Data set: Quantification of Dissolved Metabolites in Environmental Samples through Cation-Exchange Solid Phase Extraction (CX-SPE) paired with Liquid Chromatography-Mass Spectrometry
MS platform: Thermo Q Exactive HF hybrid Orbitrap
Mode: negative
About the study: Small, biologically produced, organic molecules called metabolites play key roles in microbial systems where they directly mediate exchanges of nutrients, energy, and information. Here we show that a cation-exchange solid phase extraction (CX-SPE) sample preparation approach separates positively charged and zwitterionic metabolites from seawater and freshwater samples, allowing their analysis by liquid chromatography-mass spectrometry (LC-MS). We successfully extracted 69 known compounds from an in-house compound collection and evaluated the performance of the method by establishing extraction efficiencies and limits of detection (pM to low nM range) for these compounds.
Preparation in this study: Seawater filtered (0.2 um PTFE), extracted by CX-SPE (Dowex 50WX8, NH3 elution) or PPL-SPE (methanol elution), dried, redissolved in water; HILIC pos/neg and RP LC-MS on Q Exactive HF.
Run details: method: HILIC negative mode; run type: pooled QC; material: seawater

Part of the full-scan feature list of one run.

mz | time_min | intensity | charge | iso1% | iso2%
199.062 | 1.01 | 5.8e4 | - | - | -
215.093 | 1.01 | 5.0e4 | - | - | -
164.065 | 1.01 | 4.9e4 | - | - | -
132.039 | 1.01 | 4.9e4 | - | - | -
181.052 | 1.01 | 4.3e4 | - | - | -
154.061 | 1.01 | 4.2e4 | - | - | -
124.001 | 1.01 | 4.1e4 | - | - | -
203.057 | 1.01 | 3.5e4 | - | - | -
61.002 | 1.02 | 1.7e5 | - | - | -
109.051 | 1.02 | 1.5e5 | - | - | -
180.077 | 1.02 | 6.0e4 | - | - | -
172.051 | 1.02 | 5.9e4 | - | - | -
134.054 | 1.02 | 4.8e4 | - | - | -
187.081 | 1.02 | 4.6e4 | - | - | -
175.098 | 1.02 | 4.5e4 | - | - | -
141.066 | 1.02 | 4.5e4 | - | - | -
137.054 | 1.02 | 4.4e4 | - | - | -
117.020 | 1.02 | 4.4e4 | - | - | -
124.059 | 1.02 | 3.8e4 | - | - | -
162.982 | 1.02 | 3.8e4 | - | - | -
135.044 | 1.02 | 3.7e4 | - | - | -
217.073 | 1.02 | 3.6e4 | - | - | -
79.029 | 1.04 | 1.3e5 | - | - | -
61.027 | 1.04 | 5.4e4 | - | - | -
169.834 | 1.04 | 5.0e4 | - | - | -
386.183 | 1.04 | 4.2e4 | - | - | -
94.040 | 1.05 | 9.9e4 | - | - | -
207.088 | 1.05 | 3.7e4 | - | - | -
217.084 | 1.05 | 3.5e4 | - | - | -
61.036 | 1.07 | 6.1e4 | - | - | -
93.028 | 1.08 | 5.2e4 | - | - | -
112.051 | 1.08 | 4.0e4 | - | - | -
222.078 | 1.08 | 3.4e4 | - | - | -
196.065 | 1.10 | 1.2e5 | - | - | -
243.088 | 1.10 | 4.2e4 | - | - | -
167.053 | 1.11 | 1.4e5 | - | - | -
265.157 | 1.11 | 4.9e4 | - | - | -
148.070 | 1.11 | 4.9e4 | - | - | -
282.111 | 1.11 | 4.0e4 | - | - | -
266.116 | 1.11 | 4.0e4 | - | - | -
241.072 | 1.11 | 3.9e4 | - | - | -
207.050 | 1.11 | 3.8e4 | - | - | -
241.997 | 1.11 | 3.7e4 | - | - | -
134.071 | 1.13 | 2.2e5 | - | - | -
202.073 | 1.13 | 1.9e5 | - | - | -
213.089 | 1.13 | 1.7e5 | - | - | -
199.074 | 1.13 | 1.4e5 | - | - | -
135.056 | 1.13 | 1.1e5 | - | - | -
134.059 | 1.13 | 1.1e5 | - | - | -
176.094 | 1.13 | 7.6e4 | - | - | -
223.074 | 1.13 | 7.4e4 | - | - | -
172.070 | 1.13 | 6.9e4 | - | - | -
170.046 | 1.13 | 6.0e4 | - | - | -
203.068 | 1.13 | 4.9e4 | - | - | -
61.005 | 1.13 | 4.8e4 | - | - | -
137.054 | 1.13 | 4.6e4 | - | - | -
176.046 | 1.13 | 4.4e4 | - | - | -
240.101 | 1.13 | 4.0e4 | - | - | -
220.084 | 1.13 | 3.8e4 | - | - | -
195.067 | 1.13 | 3.8e4 | - | - | -
174.042 | 1.13 | 3.4e4 | - | - | -
278.117 | 1.13 | 3.3e4 | - | - | -
339.905 | 1.15 | 4.6e4 | - | - | -
254.104 | 1.16 | 4.1e4 | - | - | -
151.039 | 1.16 | 3.6e4 | - | - | -
79.956 | 1.21 | 2.3e5 | - | - | -
61.036 | 1.21 | 5.3e4 | - | - | -
239.113 | 1.21 | 5.1e4 | - | - | -
269.249 | 1.21 | 4.0e4 | - | - | -
173.035 | 1.21 | 3.3e4 | - | - | -
208.934 | 1.22 | 6.4e4 | - | - | -
74.961 | 1.22 | 3.5e4 | - | - | -
167.053 | 1.24 | 1.1e5 | - | - | -
122.035 | 1.26 | 2.1e5 | - | - | -
134.864 | 1.27 | 5.4e4 | - | - | -
61.998 | 1.27 | 5.4e4 | - | - | -
337.907 | 1.29 | 9.1e4 | - | - | -
227.232 | 1.30 | 3.5e4 | - | - | -
173.957 | 1.30 | 3.4e4 | - | - | -
167.053 | 1.33 | 1.3e5 | - | - | -
265.148 | 1.35 | 1.1e5 | - | - | -
239.093 | 1.36 | 3.3e4 | - | - | -
180.103 | 1.38 | 4.2e4 | - | - | -
334.182 | 1.38 | 3.7e4 | - | - | -
123.067 | 1.40 | 2.1e5 | - | - | -
202.073 | 1.40 | 1.4e5 | - | - | -
191.094 | 1.40 | 1.1e5 | - | - | -
227.105 | 1.40 | 6.1e4 | - | - | -
379.069 | 1.40 | 4.1e4 | - | - | -
256.021 | 1.40 | 3.6e4 | - | - | -
273.077 | 1.40 | 3.3e4 | - | - | -
116.024 | 1.43 | 2.6e5 | - | - | -
108.019 | 1.43 | 1.9e5 | - | - | -
160.062 | 1.43 | 1.4e5 | - | - | -
252.088 | 1.43 | 1.3e5 | - | - | -
203.093 | 1.43 | 1.1e5 | - | - | -
95.060 | 1.43 | 8.9e4 | - | - | -
168.989 | 1.43 | 8.3e4 | - | - | -
251.096 | 1.43 | 7.5e4 | - | - | -
200.057 | 1.43 | 6.3e4 | - | - | -
241.085 | 1.43 | 6.2e4 | - | - | -
132.039 | 1.43 | 5.8e4 | - | - | -
149.035 | 1.43 | 4.9e4 | - | - | -
227.228 | 1.43 | 4.3e4 | - | - | -
214.109 | 1.43 | 4.1e4 | - | - | -
170.072 | 1.43 | 4.1e4 | - | - | -
285.271 | 1.43 | 4.0e4 | - | - | -
421.112 | 1.44 | 1.1e5 | - | - | -
247.138 | 1.44 | 7.7e4 | - | - | -
239.129 | 1.44 | 5.7e4 | - | - | -
116.959 | 1.44 | 4.1e4 | - | - | -
169.061 | 1.44 | 3.4e4 | - | - | -
293.176 | 1.46 | 2.4e5 | 1 | 21 | -
326.086 | 1.46 | 2.0e5 | 1 | 27 | -
224.056 | 1.46 | 1.9e5 | - | - | -
227.990 | 1.46 | 1.8e5 | - | - | -
281.119 | 1.46 | 8.9e4 | - | - | -
207.139 | 1.46 | 8.6e4 | - | - | -
193.087 | 1.46 | 7.2e4 | - | - | -
149.027 | 1.46 | 6.6e4 | - | - | -
269.140 | 1.46 | 5.2e4 | - | - | -
269.104 | 1.46 | 4.6e4 | - | - | -
225.150 | 1.46 | 3.8e4 | - | - | -
241.145 | 1.46 | 3.4e4 | - | - | -
255.026 | 1.47 | 1.5e5 | - | - | -
301.109 | 1.47 | 4.4e4 | - | - | -
249.150 | 1.47 | 4.3e4 | - | - | -
195.139 | 1.47 | 4.1e4 | - | - | -
111.044 | 1.47 | 3.7e4 | - | - | -
237.091 | 1.49 | 1.0e5 | - | - | -
231.102 | 1.49 | 7.3e4 | - | - | -
110.939 | 1.49 | 6.8e4 | - | - | -
271.134 | 1.49 | 6.7e4 | - | - | -
229.018 | 1.49 | 5.3e4 | - | - | -
297.113 | 1.49 | 3.4e4 | - | - | -
65.997 | 1.51 | 2.6e5 | - | - | -
237.129 | 1.51 | 2.4e5 | - | - | -
123.067 | 1.51 | 2.4e5 | - | - | -
185.154 | 1.51 | 2.2e5 | - | - | -
224.093 | 1.51 | 1.7e5 | - | - | -
187.133 | 1.51 | 1.5e5 | - | - | -
277.145 | 1.51 | 1.1e5 | - | - | -
281.151 | 1.51 | 1.1e5 | - | - | -
249.970 | 1.51 | 1.0e5 | - | - | -
233.020 | 1.51 | 5.4e4 | - | - | -
303.124 | 1.51 | 5.3e4 | - | - | -
299.129 | 1.51 | 4.7e4 | - | - | -
263.093 | 1.51 | 3.9e4 | - | - | -
111.055 | 1.52 | 2.7e5 | - | - | -
255.103 | 1.52 | 1.9e5 | - | - | -
161.046 | 1.52 | 1.2e5 | - | - | -
76.987 | 1.52 | 8.7e4 | - | - | -
247.098 | 1.52 | 7.8e4 | - | - | -
164.035 | 1.52 | 5.7e4 | - | - | -
125.899 | 1.52 | 5.3e4 | - | - | -
285.114 | 1.52 | 4.0e4 | - | - | -
278.119 | 1.54 | 1.9e5 | - | - | -
196.025 | 1.54 | 1.3e5 | - | - | -
209.154 | 1.54 | 1.1e5 | - | - | -
142.040 | 1.54 | 1.1e5 | - | - | -
257.118 | 1.54 | 8.6e4 | - | - | -
247.062 | 1.54 | 7.1e4 | - | - | -
275.093 | 1.54 | 7.0e4 | - | - | -
169.834 | 1.54 | 3.9e4 | - | - | -
253.145 | 1.55 | 2.3e5 | - | - | -
210.023 | 1.55 | 1.7e5 | - | - | -
173.118 | 1.55 | 1.6e5 | - | - | -
213.149 | 1.55 | 1.6e5 | - | - | -
197.020 | 1.55 | 1.5e5 | - | - | -
217.087 | 1.55 | 1.3e5 | - | - | -
209.096 | 1.55 | 1.2e5 | - | - | -
243.102 | 1.55 | 1.0e5 | - | - | -
279.034 | 1.55 | 8.6e4 | - | - | -
267.102 | 1.55 | 5.7e4 | - | - | -
89.013 | 1.57 | 1.9e5 | - | - | -
174.078 | 1.57 | 1.9e5 | - | - | -
69.008 | 1.57 | 1.8e5 | - | - | -
184.062 | 1.57 | 1.6e5 | - | - | -
210.079 | 1.57 | 1.5e5 | - | - | -
135.055 | 1.57 | 1.5e5 | - | - | -
216.089 | 1.57 | 1.4e5 | - | - | -
193.050 | 1.57 | 1.4e5 | - | - | -
148.062 | 1.57 | 1.3e5 | - | - | -
269.083 | 1.57 | 1.3e5 | - | - | -
204.089 | 1.57 | 1.3e5 | - | - | -
158.046 | 1.57 | 1.3e5 | - | - | -
228.089 | 1.57 | 1.2e5 | - | - | -
94.040 | 1.57 | 1.2e5 | - | - | -
164.046 | 1.57 | 9.2e4 | - | - | -
215.106 | 1.57 | 8.6e4 | - | - | -
301.054 | 1.57 | 8.4e4 | - | - | -
187.073 | 1.57 | 8.2e4 | - | - | -
207.081 | 1.58 | 1.6e5 | - | - | -
259.098 | 1.58 | 1.2e5 | - | - | -
308.027 | 1.58 | 9.4e4 | - | - | -
219.067 | 1.58 | 7.9e4 | - | - | -
179.071 | 1.58 | 6.3e4 | - | - | -
61.017 | 1.60 | 2.6e5 | - | - | -
199.134 | 1.60 | 1.7e5 | - | - | -
227.218 | 1.60 | 1.6e5 | - | - | -
146.097 | 1.60 | 1.4e5 | - | - | -
229.063 | 1.60 | 7.4e4 | - | - | -
149.046 | 1.61 | 2.4e5 | - | - | -
108.019 | 1.61 | 2.4e5 | - | - | -
162.078 | 1.61 | 2.3e5 | - | - | -
138.019 | 1.61 | 2.2e5 | - | - | -
161.083 | 1.61 | 2.2e5 | - | - | -
119.060 | 1.61 | 2.1e5 | - | - | -
183.067 | 1.61 | 2.1e5 | - | - | -
202.074 | 1.61 | 2.0e5 | - | - | -
119.024 | 1.61 | 1.8e5 | - | - | -
185.083 | 1.61 | 1.8e5 | - | - | -
67.029 | 1.61 | 1.7e5 | - | - | -
135.035 | 1.61 | 1.7e5 | - | - | -
239.140 | 1.61 | 1.6e5 | - | - | -
190.073 | 1.61 | 1.6e5 | - | - | -
267.067 | 1.61 | 1.6e5 | - | - | -
160.051 | 1.61 | 1.5e5 | - | - | -
235.122 | 1.61 | 1.5e5 | - | - | -
146.035 | 1.61 | 1.5e5 | - | - | -
107.037 | 1.61 | 1.4e5 | - | - | -
111.019 | 1.61 | 1.4e5 | - | - | -
225.090 | 1.61 | 1.4e5 | - | - | -
79.029 | 1.61 | 1.4e5 | - | - | -
125.035 | 1.61 | 1.2e5 | - | - | -
63.961 | 1.61 | 1.1e5 | - | - | -
133.059 | 1.61 | 1.1e5 | - | - | -
120.019 | 1.61 | 1.0e5 | - | - | -
64.969 | 1.61 | 1.0e5 | - | - | -
191.107 | 1.61 | 9.8e4 | - | - | -
135.030 | 1.61 | 9.8e4 | - | - | -
108.039 | 1.61 | 9.1e4 | - | - | -
117.045 | 1.61 | 8.5e4 | - | - | -
151.062 | 1.61 | 8.5e4 | - | - | -
139.050 | 1.61 | 8.1e4 | - | - | -
137.046 | 1.61 | 7.2e4 | - | - | -
172.070 | 1.61 | 6.8e4 | - | - | -
84.027 | 1.61 | 6.1e4 | - | - | -
138.066 | 1.63 | 2.5e5 | - | - | -
79.956 | 1.63 | 2.5e5 | - | - | -
134.071 | 1.63 | 2.3e5 | - | - | -
221.082 | 1.63 | 2.0e5 | - | - | -
173.046 | 1.63 | 1.9e5 | - | - | -
200.094 | 1.63 | 1.4e5 | - | - | -
306.880 | 1.63 | 1.3e5 | - | - | -
156.056 | 1.63 | 1.1e5 | - | - | -
211.067 | 1.63 | 1.1e5 | - | - | -
152.046 | 1.63 | 9.6e4 | - | - | -
84.044 | 1.63 | 8.1e4 | - | - | -
129.988 | 1.64 | 2.1e5 | - | - | -
283.629 | 1.64 | 2.1e5 | - | - | -
226.010 | 1.64 | 1.8e5 | - | - | -
203.108 | 1.64 | 9.3e4 | - | - | -
231.102 | 1.64 | 8.4e4 | - | - | -
191.057 | 1.64 | 6.5e4 | - | - | -
123.019 | 1.64 | 6.1e4 | - | - | -
198.059 | 1.66 | 2.5e5 | - | - | -
287.039 | 1.66 | 1.8e5 | - | - | -
253.051 | 1.66 | 1.7e5 | - | - | -
227.002 | 1.66 | 1.6e5 | - | - | -
227.213 | 1.66 | 1.4e5 | - | - | -
339.201 | 1.66 | 1.3e5 | - | - | -
61.027 | 1.66 | 1.2e5 | - | - | -
61.036 | 1.66 | 1.1e5 | - | - | -
169.123 | 1.66 | 9.9e4 | - | - | -
205.051 | 1.66 | 7.9e4 | - | - | -
225.023 | 1.67 | 1.5e5 | - | - | -
92.032 | 1.67 | 8.8e4 | - | - | -
208.934 | 1.67 | 8.3e4 | - | - | -
297.153 | 1.67 | 8.3e4 | - | - | -
421.169 | 1.67 | 6.7e4 | - | - | -
262.055 | 1.69 | 2.6e5 | - | - | -
230.013 | 1.69 | 1.8e5 | - | - | -
177.055 | 1.69 | 1.6e5 | - | - | -
177.030 | 1.69 | 1.1e5 | - | - | -
61.998 | 1.69 | 8.9e4 | - | - | -
122.024 | 1.69 | 7.4e4 | - | - | -
98.035 | 1.69 | 6.9e4 | - | - | -
167.053 | 1.71 | 2.0e5 | - | - | -
179.034 | 1.71 | 1.7e5 | - | - | -
175.076 | 1.71 | 7.5e4 | - | - | -
180.066 | 1.71 | 7.4e4 | - | - | -
150.030 | 1.71 | 7.3e4 | - | - | -
185.118 | 1.72 | 2.2e5 | - | - | -
163.076 | 1.72 | 2.0e5 | - | - | -
149.027 | 1.72 | 1.6e5 | - | - | -
224.056 | 1.72 | 1.1e5 | - | - | -
153.037 | 1.72 | 9.9e4 | - | - | -
208.025 | 1.72 | 9.8e4 | - | - | -
156.066 | 1.72 | 9.4e4 | - | - | -
155.107 | 1.72 | 8.1e4 | - | - | -
317.140 | 1.72 | 6.1e4 | - | - | -
244.029 | 1.74 | 2.5e5 | - | - | -
181.050 | 1.74 | 2.5e5 | - | - | -
227.108 | 1.74 | 1.7e5 | - | - | -
379.139 | 1.74 | 6.5e4 | - | - | -
261.114 | 1.74 | 5.9e4 | - | - | -
227.071 | 1.74 | 5.8e4 | - | - | -
205.087 | 1.75 | 1.4e5 | - | - | -
191.071 | 1.75 | 1.1e5 | - | - | -
184.109 | 1.75 | 7.9e4 | - | - | -
231.992 | 1.75 | 5.4e4 | - | - | -
88.003 | 1.75 | 5.4e4 | - | - | -
103.039 | 1.75 | 5.3e4 | - | - | -
124.001 | 1.75 | 3.5e4 | - | - | -
226.995 | 1.77 | 1.6e5 | - | - | -
251.072 | 1.77 | 1.0e5 | - | - | -
239.093 | 1.77 | 6.8e4 | - | - | -
162.959 | 1.77 | 4.6e4 | - | - | -
113.076 | 1.77 | 4.5e4 | - | - | -
233.082 | 1.77 | 4.4e4 | - | - | -
242.176 | 1.78 | 2.3e5 | - | - | -
112.998 | 1.78 | 7.8e4 | - | - | -
161.060 | 1.78 | 5.9e4 | - | - | -
180.030 | 1.78 | 5.8e4 | - | - | -
278.849 | 1.78 | 5.2e4 | - | - | -
78.918 | 1.78 | 4.7e4 | - | - | -
189.055 | 1.78 | 4.7e4 | - | - | -
165.019 | 1.80 | 2.1e5 | - | - | -
151.039 | 1.80 | 8.4e4 | - | - | -
213.113 | 1.80 | 6.4e4 | - | - | -
170.027 | 1.80 | 6.0e4 | - | - | -
125.060 | 1.80 | 4.3e4 | - | - | -
201.982 | 1.81 | 1.7e5 | - | - | -
225.056 | 1.81 | 1.2e5 | - | - | -
191.035 | 1.81 | 4.2e4 | - | - | -
145.123 | 1.81 | 3.8e4 | - | - | -
145.086 | 1.83 | 2.1e5 | - | - | -
61.001 | 1.83 | 1.7e5 | - | - | -
109.999 | 1.83 | 5.8e4 | - | - | -
118.029 | 1.84 | 1.1e5 | - | - | -
227.208 | 1.84 | 5.5e4 | - | - | -
136.942 | 1.84 | 4.9e4 | - | - | -
167.071 | 1.84 | 3.5e4 | - | - | -
196.061 | 1.86 | 2.3e5 | - | - | -
107.049 | 1.86 | 1.9e5 | - | - | -
242.013 | 1.86 | 5.4e4 | - | - | -
187.040 | 1.86 | 5.3e4 | - | - | -
229.087 | 1.86 | 3.8e4 | - | - | -
239.035 | 1.86 | 3.7e4 | - | - | -
182.991 | 1.86 | 3.4e4 | - | - | -
185.027 | 1.88 | 1.5e5 | - | - | -
213.015 | 1.88 | 1.4e5 | - | - | -
191.057 | 1.88 | 5.5e4 | - | - | -
217.073 | 1.88 | 3.4e4 | - | - | -
152.035 | 1.89 | 1.7e5 | - | - | -
232.968 | 1.89 | 1.2e5 | - | - | -
207.012 | 1.89 | 8.2e4 | - | - | -
179.071 | 1.89 | 7.9e4 | - | - | -
182.046 | 1.89 | 6.9e4 | - | - | -
234.965 | 1.89 | 6.2e4 | - | - | -
165.030 | 1.89 | 5.9e4 | - | - | -
151.076 | 1.89 | 3.8e4 | - | - | -
227.002 | 1.91 | 1.5e5 | - | - | -
311.035 | 1.91 | 1.1e5 | - | - | -
185.064 | 1.91 | 9.1e4 | - | - | -
94.004 | 1.91 | 7.6e4 | - | - | -
205.036 | 1.91 | 7.5e4 | - | - | -
84.027 | 1.91 | 7.1e4 | - | - | -
228.161 | 1.91 | 6.6e4 | - | - | -
189.030 | 1.91 | 6.4e4 | - | - | -
127.039 | 1.91 | 5.3e4 | - | - | -
193.073 | 1.91 | 4.9e4 | - | - | -
188.035 | 1.91 | 4.9e4 | - | - | -
140.046 | 1.91 | 4.7e4 | - | - | -
187.081 | 1.91 | 3.8e4 | - | - | -
223.073 | 1.91 | 3.7e4 | - | - | -
100.003 | 1.91 | 3.6e4 | - | - | -
111.055 | 1.92 | 2.7e5 | - | - | -
135.067 | 1.92 | 2.0e5 | - | - | -
171.048 | 1.92 | 1.5e5 | - | - | -
84.019 | 1.92 | 9.2e4 | - | - | -
61.004 | 1.92 | 5.8e4 | - | - | -
117.091 | 1.94 | 2.1e5 | - | - | -
183.012 | 1.94 | 1.4e5 | - | - | -
68.995 | 1.94 | 1.3e5 | - | - | -
187.133 | 1.94 | 1.1e5 | - | - | -
200.986 | 1.95 | 1.3e5 | - | - | -
141.091 | 1.95 | 6.0e4 | - | - | -
125.899 | 1.95 | 4.5e4 | - | - | -
103.029 | 1.95 | 4.2e4 | - | - | -
243.034 | 1.97 | 2.6e5 | - | - | -
184.991 | 1.97 | 2.5e5 | - | - | -
184.007 | 1.97 | 1.9e5 | - | - | -
146.024 | 1.97 | 1.3e5 | - | - | -
211.007 | 1.97 | 6.5e4 | - | - | -
118.926 | 1.97 | 4.4e4 | - | - | -
148.070 | 1.98 | 2.3e5 | - | - | -
155.071 | 1.98 | 9.0e4 | - | - | -
84.044 | 1.98 | 7.2e4 | - | - | -
138.030 | 1.98 | 6.6e4 | - | - | -
419.187 | 1.98 | 3.7e4 | - | - | -
177.078 | 2.00 | 2.7e5 | - | - | -
175.062 | 2.00 | 2.6e5 | - | - | -
96.056 | 2.00 | 2.6e5 | - | - | -
108.056 | 2.00 | 2.6e5 | - | - | -
65.997 | 2.00 | 2.6e5 | - | - | -
123.067 | 2.00 | 2.4e5 | - | - | -
138.066 | 2.00 | 2.4e5 | - | - | -
146.072 | 2.00 | 2.4e5 | - | - | -
